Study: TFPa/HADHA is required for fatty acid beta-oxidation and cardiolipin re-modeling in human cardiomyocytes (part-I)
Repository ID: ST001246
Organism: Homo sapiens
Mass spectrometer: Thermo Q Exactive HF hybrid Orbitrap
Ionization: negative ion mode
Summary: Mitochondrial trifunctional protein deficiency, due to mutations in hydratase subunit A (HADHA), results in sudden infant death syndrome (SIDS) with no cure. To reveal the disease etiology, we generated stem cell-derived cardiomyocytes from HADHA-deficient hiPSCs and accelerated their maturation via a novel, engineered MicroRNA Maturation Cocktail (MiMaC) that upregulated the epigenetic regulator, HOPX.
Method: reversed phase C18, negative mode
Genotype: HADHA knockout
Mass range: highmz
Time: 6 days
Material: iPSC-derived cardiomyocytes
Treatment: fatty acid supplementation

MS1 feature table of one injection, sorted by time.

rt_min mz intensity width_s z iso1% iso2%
4.75 1693.0402 3.7e4 3 1 76 37
4.75 1666.1158 2.7e4 3 1 109 66
4.75 1565.5762 1.8e4 3 1 67 -
4.75 1610.1012 4.8e4 3 - - -
4.75 1562.1204 2.5e4 1 - - -
4.75 1353.0029 2.4e4 2 - - -
4.75 1415.8268 2.0e4 3 1 88 -
4.75 1483.0823 5.4e4 2 - - -
4.75 1646.1239 3.0e4 2 - - -
4.75 1516.1214 2.3e4 2 - - -
4.75 1584.0942 1.7e4 1 - - -
4.75 1965.3304 1.7e4 4 1 122 90
4.76 1484.0903 2.5e4 3 - - -
4.76 1473.0533 3.5e4 1 1 77 -
4.76 1505.1301 2.5e4 1 1 77 -
4.76 1482.0763 5.9e4 2 - - -
4.77 1649.0710 5.9e4 2 1 91 -
4.77 1519.1589 1.9e4 1 1 146 -
4.77 1499.0716 7.3e4 3 1 81 47
4.77 1674.0717 3.3e4 3 - - -
4.77 1379.0122 3.2e4 3 1 105 48
4.77 1579.0941 2.8e4 5 1 72 -
4.77 1598.1410 2.7e4 4 - - -
4.77 1341.8028 2.0e4 3 - - -
4.77 1488.0319 1.8e4 4 1 47 -
4.77 1584.1283 1.8e4 2 1 76 -
4.77 1564.0562 4.6e4 2 - - -
4.77 1262.8096 3.9e4 3 - - -
4.77 1663.1334 2.4e4 2 1 93 62
4.77 1745.0658 2.2e4 2 1 107 -
4.77 1582.0352 1.8e4 3 1 90 -
4.77 1616.1541 5.3e4 3 1 93 39
4.77 1405.0281 4.1e4 3 - - -
4.78 1723.0969 7.1e4 2 1 108 -
4.78 1719.1477 2.6e4 2 1 99 76
4.78 1706.1092 1.8e4 2 1 54 -
4.78 1675.0949 6.4e4 3 1 86 99
4.78 1604.1185 4.6e4 3 1 94 60
4.78 1769.0989 3.0e4 2 1 90 77
4.78 1699.0875 2.9e4 2 1 89 -
